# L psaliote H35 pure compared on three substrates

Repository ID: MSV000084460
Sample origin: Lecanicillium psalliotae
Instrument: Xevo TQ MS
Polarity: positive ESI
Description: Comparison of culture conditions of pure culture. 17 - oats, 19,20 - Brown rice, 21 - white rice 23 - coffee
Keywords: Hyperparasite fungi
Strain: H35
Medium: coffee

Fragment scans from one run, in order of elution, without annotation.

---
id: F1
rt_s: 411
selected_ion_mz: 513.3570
peakList:
  134.0991: 159
  147.1205: 127
  160.0763: 1000
  161.0748: 126
  210.1444: 130
  251.1412: 91
  254.1965: 355
  345.1715: 167
  401.2066: 348
  401.2258: 141
  401.2512: 185
  403.2224: 101
  417.3188: 112
  419.2412: 98
  421.3376: 253
  424.2301: 177
  452.2923: 253
  454.3077: 98
  457.2940: 978
  458.2850: 323
  458.4111: 134
  458.4822: 120
  459.3073: 94
  465.3060: 358
  474.3248: 98
  474.4907: 174
  497.4237: 380
  498.3644: 94

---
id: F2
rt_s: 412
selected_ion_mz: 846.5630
peakList:
  207.0895: 189
  208.0559: 35
  252.1276: 34
  252.1864: 34
  255.2082: 45
  285.0781: 35
  293.2216: 54
  343.0807: 46
  377.3134: 97
  377.3333: 53
  378.3192: 36
  392.0758: 30
  413.1403: 187
  414.1394: 87
  423.2247: 93
  424.2302: 56
  424.3270: 36
  425.2405: 37
  425.3385: 82
  426.2620: 51
  470.1366: 1000
  471.1475: 365
  659.7324: 101
  829.6526: 30
  846.5537: 80

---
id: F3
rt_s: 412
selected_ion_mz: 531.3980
peakList:
  83.0897: 429
  160.0784: 452
  161.0762: 1000
  168.0949: 572
  176.0767: 548
  212.0640: 429
  244.1310: 500
  254.2473: 524
  256.2279: 643
  262.2590: 738
  312.1298: 667
  371.2572: 500
  385.3487: 476
  424.2300: 500
  434.1390: 619
  443.3096: 857
  444.3194: 500
  446.2068: 500
  492.3071: 833
  493.2534: 548
  493.3023: 691
  502.1328: 524
  502.3064: 857
  513.3931: 738
  515.2009: 619
  517.3353: 714
  518.2904: 596
  521.8796: 572

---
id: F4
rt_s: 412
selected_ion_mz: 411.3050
peakList:
  93.0682: 287
  95.0890: 220
  97.0370: 182
  107.0827: 529
  107.0923: 506
  129.0704: 412
  133.0952: 367
  145.0981: 397
  148.0827: 220
  157.1035: 239
  175.1451: 172
  183.1209: 244
  190.0953: 153
  192.1149: 297
  201.1322: 297
  228.1442: 440
  231.1521: 282
  233.1561: 187
  251.1881: 182
  269.1890: 447
  270.1917: 182
  285.1890: 244
  287.2036: 1000
  311.2449: 393
  341.2461: 736
  369.4145: 258
  394.3088: 230
  394.4064: 172

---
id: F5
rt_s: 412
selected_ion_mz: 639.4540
peakList:
  167.0589: 194
  195.0527: 268
  213.0660: 1000
  214.0670: 159
  251.1807: 53
  253.2004: 36
  310.2742: 34
  318.1383: 82
  349.0875: 58
  371.1909: 43
  431.3341: 31
  559.3909: 33
  595.4125: 31
  598.3928: 61
  599.3664: 74
  599.4217: 122
  607.3097: 38
  637.4570: 35

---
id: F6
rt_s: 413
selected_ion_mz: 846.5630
peakList:
  109.1018: 33
  190.1233: 63
  207.0844: 63
  251.1753: 33
  307.2412: 38
  312.0513: 111
  343.0667: 30
  377.3272: 39
  413.1419: 126
  423.2243: 427
  424.2208: 44
  425.2454: 63
  442.3228: 58
  470.1410: 1000
  471.1222: 31
  471.1522: 158
  485.2350: 39
  512.7621: 32
  543.3643: 34
  574.4205: 33
  603.4690: 31
  831.5349: 34
  846.5593: 66

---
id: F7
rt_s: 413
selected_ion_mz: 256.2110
peakList:
  85.0950: 902
  95.0901: 254
  102.0943: 1000
  121.0584: 451
  146.0994: 367
  147.0773: 353
  203.1120: 373
  213.1007: 289
  228.0933: 451
  228.1395: 294
  229.0539: 490
  230.1127: 373
  241.0962: 980

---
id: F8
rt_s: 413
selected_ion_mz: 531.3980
peakList:
  142.0651: 91
  160.0752: 1000
  169.0987: 158
  245.2361: 89
  305.0819: 80
  325.1946: 51
  407.2115: 51
  408.2559: 82
  415.1382: 51
  423.2997: 87
  450.1799: 84
  453.3639: 51
  470.3916: 95
  485.3376: 59
  487.3795: 105
  488.3871: 121
  488.4061: 227
  489.3361: 122
  490.3201: 76
  490.3742: 137
  491.3320: 108
  492.2869: 199
  493.2764: 68
  502.3082: 51
  504.4201: 97
  513.3834: 55
  514.2212: 80
  514.3859: 70

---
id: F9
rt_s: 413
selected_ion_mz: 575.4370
peakList:
  95.0873: 144
  121.1057: 266
  137.1151: 154
  147.1250: 255
  160.0815: 144
  272.1722: 149
  340.1954: 128
  398.3524: 175
  430.3121: 186
  493.1333: 186
  507.3774: 170
  517.4095: 388
  527.4929: 144
  529.2015: 149
  531.3966: 138
  535.3517: 1000
  535.4661: 138
  536.3342: 281
  536.3568: 203
  537.3212: 151
  537.3989: 298
  543.2225: 271
  544.2802: 181
  548.4180: 165
  559.4986: 957
  560.3945: 308
  566.3468: 202
  573.4817: 394

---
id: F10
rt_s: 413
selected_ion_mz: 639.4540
peakList:
  112.1201: 47
  121.0681: 46
  133.0897: 65
  167.0627: 138
  177.1320: 52
  185.0726: 34
  195.0542: 506
  209.1345: 113
  213.0664: 1000
  213.1279: 32
  214.0713: 156
  215.1873: 42
  215.2346: 100
  222.0833: 53
  237.1516: 75
  263.0570: 37
  303.2299: 38
  340.2962: 37
  361.2336: 35
  377.3204: 229
  379.3172: 44
  410.3429: 41
  471.2683: 56
  587.3757: 38
  598.2067: 35
  598.3757: 43
  599.3753: 91
  622.5933: 56

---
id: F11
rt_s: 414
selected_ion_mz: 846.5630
peakList:
  165.0764: 51
  190.1279: 32
  207.0842: 78
  253.1864: 30
  312.0581: 43
  343.0730: 44
  369.0410: 38
  412.2081: 59
  413.1397: 136
  423.2042: 53
  423.2259: 136
  424.2361: 31
  442.3388: 45
  443.3369: 30
  469.1373: 118
  470.1391: 1000
  471.1484: 99
  471.3965: 47
  472.1458: 47
  574.4206: 167
  806.4426: 37
  825.6907: 48

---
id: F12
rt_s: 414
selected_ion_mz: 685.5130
peakList:
  331.1645: 161
  332.1693: 43
  377.3234: 101
  543.3290: 37
  568.3773: 39
  569.3755: 32
  598.3903: 135
  599.3887: 75
  667.4476: 1000
  668.4497: 464
  669.4307: 44
  669.4545: 93

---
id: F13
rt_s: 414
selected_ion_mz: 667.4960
peakList:
  142.0811: 173
  177.1723: 214
  204.0582: 148
  265.1575: 331
  273.1175: 131
  292.0872: 111
  292.1520: 109
  293.2218: 170
  329.2365: 139
  331.1664: 1000
  332.1691: 253
  333.1637: 206
  357.1741: 109
  377.3152: 869
  417.4703: 142
  499.3131: 318
  525.3091: 117
  544.3258: 123
  568.3580: 115
  569.3805: 214
  590.3372: 181
  597.3716: 164
  598.3832: 549
  598.4217: 129
  599.3940: 134
  629.3782: 696
  630.3801: 123
  649.4500: 142

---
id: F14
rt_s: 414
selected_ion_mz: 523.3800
peakList:
  201.0856: 17
  203.1792: 30
  250.2513: 18
  341.2151: 17
  355.2124: 41
  355.2322: 31
  356.2249: 17
  368.3543: 88
  481.2947: 537
  482.3009: 328
  483.2938: 85
  484.3041: 38
  490.3344: 21
  523.3760: 1000

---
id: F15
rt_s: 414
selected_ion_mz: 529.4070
peakList:
  132.0811: 116
  160.0760: 1000
  160.1712: 582
  161.0816: 143
  174.0581: 147
  188.1540: 159
  248.1048: 622
  255.2281: 108
  284.2727: 116
  402.2807: 183
  407.2621: 120
  462.1754: 426
  468.1132: 179
  487.3358: 88
  487.3936: 335
  488.3049: 88
  489.2940: 120
  489.3248: 92
  491.3265: 100
  492.2804: 142
  497.3170: 175
  497.3647: 198
  497.3849: 346
  497.5994: 112
  499.3008: 92
  500.2774: 311
  501.3097: 116
  529.4097: 187

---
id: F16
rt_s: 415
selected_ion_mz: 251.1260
peakList:
  131.0827: 125
  148.1257: 160
  157.0687: 133
  157.1067: 1000
  159.1219: 260
  169.1115: 200
  171.1216: 365
  181.0980: 167
  183.1177: 138
  184.1092: 140
  193.0490: 153
  195.1195: 785
  196.1165: 980
  197.1320: 387
  198.1369: 200
  205.1357: 220
  209.1299: 246
  210.1356: 151
  210.1477: 144
  223.1478: 147
  226.1762: 420
  232.1688: 127
  234.0911: 207
  236.1563: 460
  237.1650: 633
  238.1294: 127
  238.1582: 228
  238.1722: 227

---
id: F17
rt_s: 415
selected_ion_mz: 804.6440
peakList:
  146.9787: 143
  411.1470: 58
  429.1040: 34
  599.4991: 123
  600.5018: 88
  601.5076: 49
  601.5298: 81
  621.4817: 1000
  621.5309: 122
  622.4870: 435
  623.5010: 554
  624.5026: 150
  667.4053: 38
  692.3674: 31
  745.4728: 754
  746.4743: 159
  746.5089: 88
  747.4628: 136
  747.5030: 343
  748.5047: 124

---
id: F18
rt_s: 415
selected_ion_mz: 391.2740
peakList:
  81.0714: 53
  107.0868: 78
  121.0988: 58
  124.1207: 45
  163.1500: 104
  171.0821: 45
  174.0987: 59
  187.1109: 81
  199.1091: 122
  199.1438: 60
  209.1328: 61
  211.1451: 45
  213.1259: 48
  227.1411: 333
  228.1455: 190
  229.1567: 49
  237.1656: 61
  240.1491: 62
  249.1597: 61
  253.1541: 54
  266.1640: 433
  267.1746: 1000
  268.1791: 208
  269.1825: 57
  303.2101: 53
  307.1985: 52
  321.2184: 115
  373.2885: 98

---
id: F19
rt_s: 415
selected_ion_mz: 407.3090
peakList:
  122.0577: 194
  145.1025: 158
  157.0984: 268
  171.1109: 286
  181.1040: 148
  189.1627: 154
  209.1267: 171
  213.1231: 191
  220.1276: 201
  221.1423: 173
  239.1322: 158
  244.1409: 154
  249.1608: 258
  250.1699: 150
  251.1770: 839
  267.1774: 741
  279.2107: 151
  281.1859: 282
  282.1969: 637
  283.2017: 503
  286.2768: 144
  287.2029: 283
  291.2086: 148
  349.2999: 191
  375.3044: 1000
  376.3031: 192
  389.2815: 211
  391.2845: 261

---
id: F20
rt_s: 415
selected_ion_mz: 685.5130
peakList:
  293.2210: 31
  331.1634: 181
  377.3197: 122
  378.3113: 38
  499.3216: 35
  543.3220: 55
  568.3878: 30
  598.3846: 161
  599.3967: 93
  667.4462: 1000
  668.4503: 442
  669.4529: 94

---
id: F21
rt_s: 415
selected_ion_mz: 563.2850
peakList:
  350.1069: 76
  381.1703: 33
  390.1992: 34
  398.2243: 32
  422.3002: 32
  491.3440: 57
  491.3699: 58
  492.3489: 46
  506.3362: 50
  514.4597: 43
  521.3589: 440
  522.3570: 85
  523.3009: 36
  523.3416: 175
  523.3754: 1000
  524.3738: 361
  525.3240: 140
  525.3501: 98

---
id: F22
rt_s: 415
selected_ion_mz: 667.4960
peakList:
  205.0686: 95
  251.1852: 183
  252.1920: 82
  254.1908: 188
  273.1276: 260
  291.1301: 116
  292.1396: 124
  293.2267: 104
  303.1247: 86
  303.1406: 88
  331.1658: 1000
  332.1700: 114
  377.3163: 866
  378.3188: 185
  499.3180: 201
  500.3184: 125
  543.3201: 268
  544.3195: 206
  568.3747: 259
  568.3969: 427
  569.3815: 133
  570.3798: 91
  598.3645: 147
  598.3955: 668
  599.3895: 418
  600.3901: 86
  629.3726: 377
  649.4308: 168

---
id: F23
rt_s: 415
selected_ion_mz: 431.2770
peakList:
  81.0714: 316
  134.1021: 253
  146.0636: 211
  151.0926: 158
  160.1174: 221
  161.0664: 169
  185.0928: 200
  195.1150: 316
  270.2038: 148
  283.7157: 991
  298.1558: 211
  305.2134: 169
  311.1638: 401
  313.1450: 411
  351.1577: 169
  361.2499: 200
  373.2074: 169
  373.2869: 200
  374.2663: 812
  391.0752: 379
  391.3017: 327
  393.3091: 1000
  402.1705: 600
  402.1937: 158
  403.3030: 232
  417.2920: 179

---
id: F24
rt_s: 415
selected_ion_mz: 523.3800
peakList:
  154.0865: 48
  181.1205: 15
  197.1559: 12
  252.2604: 14
  264.2761: 14
  355.2169: 31
  364.0812: 17
  368.3492: 60
  377.3248: 15
  378.3106: 26
  406.2290: 16
  441.3221: 20
  445.3218: 14
  448.3237: 11
  458.2250: 16
  469.2129: 15
  481.2939: 296
  481.3341: 16
  481.5034: 14
  482.2350: 17
  482.3000: 224
  483.2883: 21
  483.3358: 11
  485.3417: 20
  493.3732: 14
  505.3577: 22
  506.3501: 18
  523.3740: 1000

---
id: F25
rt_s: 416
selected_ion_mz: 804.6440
peakList:
  86.1010: 89
  146.9804: 367
  367.1019: 106
  377.3151: 716
  394.3273: 110
  398.1018: 165
  430.0572: 208
  480.3743: 89
  494.3363: 89
  621.4819: 1000
  621.4993: 373
  622.4930: 623
  623.4920: 781
  623.5168: 324
  624.4559: 106
  624.4963: 406
  625.4920: 114
  688.4351: 106
  745.4783: 891
  747.4885: 826
  748.5021: 212
  771.5267: 114
  774.4909: 157
  775.2431: 127
  775.5648: 106
  789.5146: 152
  802.4003: 144
  804.6371: 172

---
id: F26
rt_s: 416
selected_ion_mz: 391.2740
peakList:
  133.1041: 64
  157.0979: 70
  163.1474: 69
  171.0802: 49
  173.0997: 100
  199.1134: 103
  211.1419: 187
  213.1291: 95
  225.1714: 67
  227.1424: 289
  228.1416: 59
  237.1633: 52
  239.1455: 45
  241.1592: 74
  266.1700: 393
  267.1742: 1000
  268.1779: 355
  269.1819: 44
  279.1769: 67
  280.1773: 50
  281.1887: 102
  282.2006: 43
  307.2058: 127
  321.2206: 164
  322.2284: 58
  323.2245: 49
  363.3058: 42
  373.2850: 104

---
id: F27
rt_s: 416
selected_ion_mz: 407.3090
peakList:
  81.0322: 381
  93.0663: 572
  111.0823: 448
  129.0703: 351
  137.0954: 333
  145.0968: 305
  155.0858: 381
  162.1043: 505
  170.1083: 314
  171.0833: 324
  173.1315: 429
  187.1118: 343
  221.1350: 457
  249.1661: 476
  265.1920: 295
  266.1858: 638
  266.9737: 409
  281.1972: 409
  282.1926: 286
  287.2029: 1000
  291.2085: 524
  323.2680: 544
  323.2841: 285
  349.2970: 390
  353.2650: 314
  374.2921: 457
  375.2990: 962
  392.3039: 543

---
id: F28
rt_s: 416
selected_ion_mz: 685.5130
peakList:
  331.1650: 183
  377.3197: 148
  378.3230: 58
  543.3220: 49
  569.3804: 31
  598.3909: 127
  599.3889: 57
  667.4470: 1000
  668.4504: 487
  669.4528: 113

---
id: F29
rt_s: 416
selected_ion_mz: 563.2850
peakList:
  95.0716: 100
  269.1592: 46
  282.2743: 65
  284.1200: 38
  435.3086: 249
  489.2884: 33
  491.3590: 79
  521.3618: 339
  522.3622: 276
  523.3754: 1000
  524.3779: 362
  525.3205: 56
  525.3555: 34

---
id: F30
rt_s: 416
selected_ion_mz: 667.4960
peakList:
  173.1286: 82
  205.0719: 77
  251.1812: 149
  253.1954: 106
  261.1341: 50
  273.1227: 123
  283.2612: 56
  292.0782: 111
  293.2230: 66
  303.1336: 61
  331.1668: 1000
  332.1682: 116
  336.1625: 86
  376.6771: 75
  377.3199: 269
  378.3164: 202
  456.2504: 78
  499.3239: 95
  500.3153: 67
  523.2585: 61
  543.3192: 322
  544.3322: 230
  568.3803: 155
  569.3845: 119
  598.3868: 723
  599.3914: 333
  600.4041: 94
  629.3725: 374

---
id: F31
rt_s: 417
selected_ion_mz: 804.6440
peakList:
  377.3292: 86
  399.1239: 167
  413.1015: 75
  437.1498: 97
  440.2198: 97
  473.1982: 203
  509.3301: 197
  552.3555: 92
  557.1519: 83
  599.5051: 83
  600.4886: 77
  600.5103: 120
  602.5229: 83
  621.4886: 673
  622.4861: 214
  623.4898: 369
  634.5187: 92
  677.3439: 75
  708.4011: 75
  711.4493: 131
  745.4774: 1000
  747.4908: 375
  748.4987: 83
  748.6552: 75
  762.3985: 78
  770.5538: 92
  774.5760: 92
  804.6531: 265

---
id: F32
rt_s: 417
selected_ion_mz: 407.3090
peakList:
  97.0661: 458
  109.1036: 309
  151.0740: 256
  172.1168: 351
  173.1255: 426
  181.1029: 585
  185.1020: 330
  187.1089: 1000
  213.1549: 277
  223.1471: 798
  224.1545: 479
  226.1343: 660
  235.1462: 479
  247.1354: 287
  257.1804: 543
  265.1955: 298
  277.1314: 319
  280.1797: 330
  281.1888: 458
  285.1833: 394
  307.2328: 436
  336.2638: 543
  337.2926: 341
  340.2256: 277
  349.2877: 575
  371.2730: 266
  374.2954: 277
  376.2638: 490

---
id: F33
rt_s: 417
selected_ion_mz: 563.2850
peakList:
  282.2761: 35
  395.3300: 43
  520.3412: 31
  521.3553: 360
  522.3635: 170
  523.3077: 36
  523.3745: 1000
  524.3470: 31
  524.3762: 208
  525.3546: 72

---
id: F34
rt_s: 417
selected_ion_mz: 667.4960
peakList:
  251.1803: 127
  252.1906: 124
  273.1252: 121
  291.1372: 199
  292.0810: 63
  293.2282: 121
  303.1175: 76
  303.1315: 120
  313.1593: 77
  331.1671: 992
  332.1672: 276
  375.2047: 67
  377.3192: 656
  378.3220: 128
  474.2604: 86
  499.3173: 145
  500.3290: 91
  525.2908: 62
  525.3212: 99
  543.3203: 338
  544.3266: 256
  568.3782: 411
  569.3770: 151
  598.3926: 1000
  599.3879: 202
  627.3813: 96
  629.3755: 272
  649.4313: 67

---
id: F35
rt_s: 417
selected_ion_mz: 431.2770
peakList:
  57.0704: 105
  148.0799: 138
  169.1094: 72
  207.1132: 153
  251.1389: 76
  259.1517: 97
  259.1696: 112
  265.0759: 86
  277.1573: 76
  279.1790: 210
  285.0412: 81
  301.1929: 100
  310.1927: 157
  312.1779: 105
  321.1946: 81
  336.1630: 115
  362.0767: 91
  364.0741: 72
  375.3012: 72
  376.3125: 91
  386.2074: 100
  391.0763: 162
  391.3117: 162
  392.3048: 153
  401.3136: 124
  403.3040: 119
  423.8654: 95
  431.2810: 1000

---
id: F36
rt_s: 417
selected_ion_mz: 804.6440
peakList:
  124.0720: 112
  135.1176: 200
  146.9812: 457
  251.1847: 172
  253.1013: 172
  408.1767: 126
  426.1725: 135
  465.2419: 98
  476.2274: 121
  507.3393: 508
  564.4855: 186
  573.3550: 107
  584.2300: 158
  599.3749: 102
  601.5170: 172
  621.4891: 620
  622.4920: 1000
  623.4883: 149
  623.5261: 228
  647.2742: 196
  673.4692: 275
  731.3755: 182
  745.4631: 347
  745.5023: 96
  746.4783: 247
  747.4876: 503
  748.5031: 121
  771.6359: 98

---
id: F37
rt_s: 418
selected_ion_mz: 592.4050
peakList:
  183.1191: 55
  216.0626: 226
  217.0629: 31
  251.1774: 143
  252.1849: 59
  253.1932: 104
  293.2280: 124
  294.2307: 38
  307.2485: 30
  377.3201: 1000
  378.3254: 276
  379.3300: 52

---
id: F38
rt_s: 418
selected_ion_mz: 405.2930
peakList:
  95.0851: 221
  111.0794: 481
  187.1123: 214
  209.1333: 474
  211.1525: 279
  221.1252: 232
  223.1458: 301
  225.1201: 270
  233.1356: 361
  247.1410: 793
  247.1567: 478
  248.1530: 276
  249.1620: 452
  261.1626: 623
  279.1731: 951
  280.1855: 589
  281.1896: 311
  282.1653: 239
  282.1960: 322
  293.1956: 211
  347.2506: 286
  364.2816: 197
  366.1487: 201
  373.2921: 1000
  377.2805: 391
  377.3914: 315
  390.2760: 305
  391.2979: 246

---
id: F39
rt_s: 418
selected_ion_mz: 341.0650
peakList:
  81.0641: 45
  84.0210: 98
  207.0864: 69
  224.0830: 69
  238.1814: 63
  239.1847: 46
  251.0718: 189
  252.0652: 135
  255.0678: 359
  256.0635: 159
  257.0837: 373
  259.1369: 279
  259.1548: 92
  269.0798: 313
  281.0750: 92
  283.2594: 52
  297.0649: 271
  297.0792: 591
  298.0819: 1000
  299.0867: 270
  301.0682: 117
  301.0828: 122
  323.0922: 181
  323.1257: 66
  325.0682: 169
  325.0873: 55
  326.0730: 49

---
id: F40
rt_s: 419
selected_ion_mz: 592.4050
peakList:
  155.0854: 34
  183.1085: 31
  183.1172: 60
  209.1323: 31
  216.0626: 269
  226.1561: 46
  251.1797: 260
  252.1789: 37
  252.1927: 34
  253.1969: 74
  283.2398: 33
  293.2232: 160
  297.2572: 56
  307.2413: 43
  377.3187: 1000
  378.3246: 321
  379.3244: 44

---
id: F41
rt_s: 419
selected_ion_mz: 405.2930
peakList:
  111.0780: 495
  129.0751: 163
  155.0826: 183
  157.1027: 612
  169.1024: 163
  181.1026: 248
  187.1134: 279
  209.1318: 169
  209.1437: 315
  211.1478: 328
  223.1488: 245
  225.1153: 152
  233.1322: 303
  247.1472: 415
  249.1699: 292
  250.1664: 177
  251.1398: 230
  263.1739: 152
  265.1612: 186
  267.1806: 145
  279.1717: 317
  280.1798: 441
  281.1583: 179
  281.1915: 326
  283.1730: 245
  373.2889: 1000
  374.2929: 325
  391.2964: 357

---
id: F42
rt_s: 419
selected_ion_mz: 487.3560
peakList:
  139.0361: 50
  161.1035: 17
  192.0970: 29
  277.1803: 12
  296.2104: 57
  301.1917: 22
  304.1036: 21
  305.1611: 14
  310.0734: 24
  311.0831: 13
  315.1836: 18
  364.2416: 13
  368.2690: 22
  373.2446: 15
  379.2654: 13
  430.1133: 17
  433.3186: 18
  439.3116: 15
  445.2742: 13
  445.3055: 35
  446.2361: 15
  446.2973: 13
  446.3877: 37
  449.0881: 17
  454.3223: 36
  460.3943: 17
  463.4022: 25
  487.3589: 1000

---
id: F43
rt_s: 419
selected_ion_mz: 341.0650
peakList:
  133.1019: 36
  135.0799: 31
  194.1117: 33
  197.0968: 32
  211.0791: 40
  211.1096: 35
  213.2106: 49
  214.0838: 33
  257.0795: 103
  269.0843: 238
  283.2654: 104
  297.0781: 1000
  298.0787: 695
  299.0788: 61
  299.0929: 224
  301.0731: 178
  308.0922: 35
  311.1032: 49
  323.0979: 64
  325.0584: 74
  325.0776: 47
  326.1792: 31

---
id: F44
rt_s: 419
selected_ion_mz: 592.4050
peakList:
  157.1011: 31
  183.1119: 30
  183.1237: 34
  197.1317: 41
  198.1296: 33
  211.1477: 55
  216.0616: 336
  251.1817: 256
  252.1867: 79
  253.1927: 103
  254.1951: 48
  283.2395: 32
  293.2288: 269
  294.2301: 42
  297.2559: 34
  377.3202: 1000
  378.3241: 446
  379.3246: 71

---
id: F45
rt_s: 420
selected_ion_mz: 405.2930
peakList:
  70.0752: 208
  83.0874: 157
  107.0838: 172
  155.0883: 167
  161.1270: 283
  193.1123: 201
  197.1342: 157
  207.1146: 184
  208.1160: 235
  209.1295: 266
  211.1456: 373
  214.1292: 235
  225.1264: 213
  238.1732: 170
  247.1491: 430
  248.1577: 787
  249.1606: 573
  253.1636: 228
  265.1624: 312
  267.1743: 189
  280.1743: 234
  281.1858: 433
  307.2065: 220
  360.2808: 170
  373.2753: 583
  373.2894: 1000
  375.3068: 167
  391.2883: 207

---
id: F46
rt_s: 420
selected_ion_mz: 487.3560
peakList:
  109.0931: 24
  160.0747: 52
  162.0518: 19
  175.1044: 12
  176.0714: 13
  177.0717: 14
  200.1046: 11
  207.0744: 12
  213.1022: 12
  216.1549: 12
  247.1399: 16
  248.1712: 11
  285.2129: 12
  298.0971: 12
  324.1768: 16
  354.0475: 27
  363.2442: 12
  400.9788: 14
  418.3765: 29
  421.2915: 24
  445.1954: 21
  445.2926: 16
  445.3127: 32
  446.2688: 12
  447.3267: 17
  449.2456: 15
  449.2762: 17
  487.3572: 1000

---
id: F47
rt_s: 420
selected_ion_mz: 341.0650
peakList:
  197.0999: 37
  198.1383: 76
  215.0760: 49
  217.0868: 93
  223.0674: 37
  245.1306: 56
  252.0754: 88
  269.0779: 64
  269.0873: 127
  270.0812: 271
  270.0948: 76
  282.0868: 143
  283.0679: 36
  287.1886: 65
  290.1898: 74
  295.1628: 51
  297.0780: 1000
  298.0758: 319
  298.0896: 432
  299.0771: 244
  299.0986: 138
  301.0709: 200
  301.0931: 57
  302.0781: 49
  303.0806: 39
  323.3395: 49
  325.0629: 63
  325.0774: 122

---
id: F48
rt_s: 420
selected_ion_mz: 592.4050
peakList:
  183.1205: 87
  197.1336: 32
  216.0621: 334
  251.1803: 218
  252.1814: 36
  253.1940: 157
  265.1952: 32
  283.2396: 92
  284.2603: 37
  293.2236: 177
  294.2321: 82
  297.2632: 37
  377.3210: 1000
  378.3017: 55
  378.3243: 249
  379.3258: 30
  553.3425: 38

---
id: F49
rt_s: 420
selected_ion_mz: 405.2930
peakList:
  81.0716: 197
  107.0831: 223
  111.0805: 310
  183.1185: 321
  195.1154: 263
  211.1459: 336
  218.1165: 368
  225.1290: 284
  233.1350: 202
  239.1534: 233
  241.1547: 313
  247.1483: 715
  248.1479: 281
  249.1624: 720
  253.1534: 302
  261.1652: 313
  267.1712: 371
  280.1743: 231
  280.1861: 248
  281.1822: 257
  303.2048: 257
  307.2450: 207
  359.2681: 215
  373.2869: 783
  374.3023: 242
  375.2923: 257
  390.2921: 192
  391.2978: 1000

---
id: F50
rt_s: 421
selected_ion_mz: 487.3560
peakList:
  89.0567: 14
  121.1010: 16
  123.1166: 26
  160.1225: 13
  163.0576: 29
  176.0882: 50
  200.1092: 14
  225.0597: 13
  241.1874: 57
  278.1687: 14
  313.2817: 17
  321.2967: 14
  363.2810: 30
  400.2376: 14
  400.9973: 19
  404.1528: 22
  445.2699: 26
  446.3050: 18
  447.1849: 17
  447.2495: 27
  448.2840: 22
  449.3078: 404
  449.3387: 72
  487.3624: 1000

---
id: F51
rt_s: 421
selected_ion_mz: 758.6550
peakList:
  86.0978: 69
  124.9986: 78
  184.0739: 1000
  185.0774: 110
  236.1506: 32
  478.3510: 75
  479.3482: 33
  480.3727: 84
  498.3796: 314
  499.3722: 38
